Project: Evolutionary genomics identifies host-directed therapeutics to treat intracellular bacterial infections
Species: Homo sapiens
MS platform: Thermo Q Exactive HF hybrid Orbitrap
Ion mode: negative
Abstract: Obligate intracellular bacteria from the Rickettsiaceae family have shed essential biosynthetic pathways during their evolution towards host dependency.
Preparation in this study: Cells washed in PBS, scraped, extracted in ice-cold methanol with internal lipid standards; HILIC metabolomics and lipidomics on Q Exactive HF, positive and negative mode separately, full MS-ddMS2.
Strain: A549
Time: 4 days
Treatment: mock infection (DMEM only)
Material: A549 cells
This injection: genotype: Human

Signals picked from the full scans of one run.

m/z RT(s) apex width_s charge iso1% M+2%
375.6049 264 1.2e6 6 1 2 62
287.7053 264 1.0e6 19 - - -
373.6070 264 9.1e5 6 - - -
292.6907 264 7.3e5 8 1 8 -
345.7190 264 5.2e5 15 - - -
327.6597 264 4.2e5 9 - - -
347.7166 264 3.3e5 16 - - -
124.9243 264 3.1e5 15 - - -
180.8269 264 3.0e5 17 - - -
379.6009 264 2.1e5 6 - - -
335.6504 264 1.3e5 8 - - -
267.8504 264 1.2e5 18 - - -
303.7862 264 1.1e5 8 - - -
393.6645 264 1.0e5 7 - - -
298.6844 264 6.5e5 8 1 5 -
391.6667 264 2.9e5 6 - - -
389.6687 264 2.8e5 7 - - -
177.8695 264 2.4e5 6 - - -
158.8449 264 2.3e5 7 - - -
343.7213 264 2.2e5 16 - - -
175.8715 264 1.3e5 6 - - -
265.8523 264 1.2e5 18 - - -
387.6709 264 1.2e5 6 - - -
253.9493 264 1.1e5 11 - - -
179.8673 264 1.0e5 8 - - -
182.8248 265 5.2e5 17 - - -
126.9222 265 3.9e5 12 - - -
371.6093 265 2.4e5 6 - - -
259.8365 265 1.4e5 18 - - -
260.7677 265 1.1e5 8 - - -
255.9472 265 1.1e5 10 - - -
224.8490 266 1.9e5 10 - - -
226.8471 266 1.7e5 11 - - -
277.7579 266 3.6e5 14 - - -
233.9320 266 2.7e5 6 - - -
220.7668 266 1.9e5 12 - - -
78.9059 266 1.3e5 11 - - -
224.7628 266 3.4e5 18 - - -
279.7559 266 1.8e5 14 - - -
222.7648 267 4.5e5 17 - - -
179.0348 267 1.7e5 63 - - -
235.8055 267 1.0e5 20 - - -
231.8104 268 3.0e5 23 - - -
233.8082 269 3.8e5 23 - - -
90.9880 269 2.5e5 9 - - -
89.0094 269 2.0e5 6 - - -
113.0076 270 1.1e5 5 - - -
91.0202 271 2.2e5 3 - - -
804.5773 271 1.1e5 7 - - -
90.9881 272 2.1e5 3 - - -
178.8152 272 2.2e5 8 - - -
176.8173 272 1.5e5 8 - - -
353.0490 272 8.4e5 5 1 22 3
103.0037 272 4.0e5 23 - - -
776.5459 272 1.4e5 6 1 47 28
89.0394 273 1.7e5 3 - - -
89.0085 273 1.5e5 2 - - -
178.9203 273 1.2e5 13 - - -
112.9882 275 1.0e5 4 - - -
91.0192 275 2.1e5 2 - - -
195.0510 276 1.1e5 21 - - -
90.9877 276 2.3e5 4 - - -
112.9632 276 1.1e5 4 - - -
127.0764 277 7.4e5 6 - - -
270.9913 277 1.2e5 6 - - -
267.0211 279 1.5e5 10 - - -
113.0080 279 1.1e5 7 - - -
185.0567 280 5.8e5 14 1 9 -
294.0404 280 1.9e5 8 - - -
134.0472 280 9.9e5 15 1 6 -
231.0445 280 8.8e5 14 1 9 5
197.8079 280 8.4e5 17 - - -
195.8109 280 6.8e5 16 - - -
199.8050 280 4.3e5 16 - - -
189.9315 280 1.6e5 55 - - -
555.2731 280 1.1e5 10 - - -
146.9385 280 9.4e5 66 1 3 -
130.0332 280 3.6e5 15 - - -
257.8193 280 3.6e5 18 - - -
135.0106 280 2.0e5 43 - - -
299.8957 280 1.6e5 13 - - -
336.8599 280 1.1e5 14 - - -
89.0405 281 1.1e5 5 - - -
112.9645 281 1.0e5 4 - - -
132.8678 282 3.9e5 14 - - -
127.0012 283 2.0e5 51 - - -
188.9331 283 1.4e5 59 - - -
126.9050 283 1.1e6 25 - - -
88.0404 283 9.6e5 5 - - -
187.8610 283 9.4e5 15 1 3 65
164.8360 283 3.4e5 17 - - -
255.8222 283 3.4e5 19 - - -
220.1013 283 3.2e5 4 1 11 -
509.2886 283 3.0e5 11 - - -
214.8800 283 1.5e5 15 - - -
198.0384 283 1.4e5 8 - - -
275.9813 283 1.3e5 7 - - -
136.8631 283 1.2e5 14 - - -
112.9876 283 1.2e5 6 - - -
387.2866 283 1.1e5 6 1 25 -
174.0578 283 1.1e5 6 - - -
156.0473 283 1.1e5 7 - - -
301.8927 283 1.0e5 13 - - -
259.8162 284 1.2e5 20 - - -
113.0083 284 1.1e5 5 - - -
134.8651 285 2.6e5 13 - - -
528.2735 285 2.7e5 10 1 29 -
180.8996 285 1.5e5 44 - - -
102.9487 286 1.6e5 37 - - -
506.2891 286 1.4e5 8 - - -
258.0554 287 1.0e5 8 - - -
91.0193 287 2.4e5 6 - - -
111.0197 287 1.6e5 3 - - -
374.1205 289 7.1e5 6 1 16 -
418.0928 289 3.0e5 12 - - -
397.1478 289 1.0e5 6 - - -
126.9049 290 1.2e6 8 - - -
167.0560 290 9.5e5 11 1 7 -
157.0272 290 2.1e5 10 - - -
281.0435 290 1.0e5 4 - - -
347.0732 290 1.6e5 12 - - -
111.0197 291 3.5e5 4 - - -
234.9559 291 3.2e5 12 - - -
203.0186 292 2.7e5 12 - - -
243.1287 292 1.2e5 2 - - -
333.0940 292 8.7e5 15 - - -
111.0197 292 4.2e5 10 - - -
342.9870 292 3.5e5 13 - - -
167.0462 292 2.3e5 8 - - -
200.0564 292 1.4e5 12 - - -
289.1608 292 1.2e5 4 - - -
481.2572 292 1.1e5 9 1 31 -
288.9737 292 1.1e5 5 - - -
201.0339 293 4.5e5 9 1 9 6
135.0360 293 2.0e5 11 - - -
242.9943 293 1.4e5 5 - - -
130.9924 293 1.4e5 21 - - -
288.9804 293 1.3e5 10 - - -
311.9962 293 1.2e5 6 - - -
112.9637 293 1.1e5 7 - - -
126.9049 293 1.1e6 3 - - -
135.0611 294 4.6e5 5 - - -
445.1036 295 3.4e5 7 1 19 -
291.0725 295 2.4e5 12 - - -
135.0251 295 2.3e5 12 - - -
171.0078 295 2.3e5 14 - - -
135.0264 295 2.0e5 10 - - -
388.9926 295 1.9e5 12 - - -
243.1322 295 1.6e5 13 - - -
289.1585 295 1.4e5 7 - - -
421.0677 295 1.3e5 11 - - -
334.0975 295 1.3e5 15 - - -
328.0787 295 1.2e5 13 - - -
281.0433 295 1.1e5 3 - - -
113.0074 295 1.1e5 18 - - -
311.0498 295 2.2e5 12 - - -
280.0424 296 7.1e5 13 - - -
136.0282 296 4.1e5 12 1 10 -
181.0366 296 3.3e5 12 - - -
132.0487 297 4.3e5 5 - - -
92.0254 297 3.8e5 12 - - -
379.1008 297 3.3e5 10 1 15 -
282.0394 297 2.6e5 13 - - -
72.2674 297 1.3e5 12 - - -
60.7659 297 1.3e5 12 - - -
279.0456 297 1.2e5 3 - - -
72.2687 297 1.0e5 12 - - -
266.0895 297 4.0e5 14 1 11 -
303.0700 297 2.0e5 7 - - -
412.0199 297 1.4e5 12 - - -
173.9261 297 1.3e5 20 - - -
180.0157 298 8.5e5 5 1 7 10
329.0851 298 6.9e5 13 - - -
424.0856 298 5.8e5 5 1 16 -
389.0614 298 2.1e5 11 - - -
371.0708 298 1.4e5 14 - - -
78.0241 298 1.3e5 13 - - -
447.1128 298 1.2e5 4 - - -
78.0256 298 1.1e5 11 - - -
339.0644 298 3.9e5 14 1 16 -
90.9870 298 2.5e5 11 - - -
298.8071 298 2.4e5 54 - - -
110.0246 298 2.1e5 12 - - -
366.0141 298 1.8e5 12 1 31 -
304.0632 299 4.6e5 13 1 15 -
380.0825 299 4.1e5 9 1 14 -
358.0588 299 2.8e5 14 - - -
314.1001 299 2.1e5 11 - - -
61.9882 300 8.5e5 3 - - -
356.1212 301 2.5e5 13 - - -
745.5511 301 2.3e5 8 1 45 -
94.9950 302 4.6e5 22 - - -
91.0055 304 2.0e5 4 - - -
331.0785 304 1.2e6 7 1 13 -
126.9050 304 1.2e6 8 - - -
94.9950 304 4.7e5 2 - - -
354.1057 304 4.0e5 8 - - -
719.5354 304 2.4e5 7 1 45 -
61.9882 306 9.6e5 6 - - -
94.9950 306 4.9e5 6 - - -
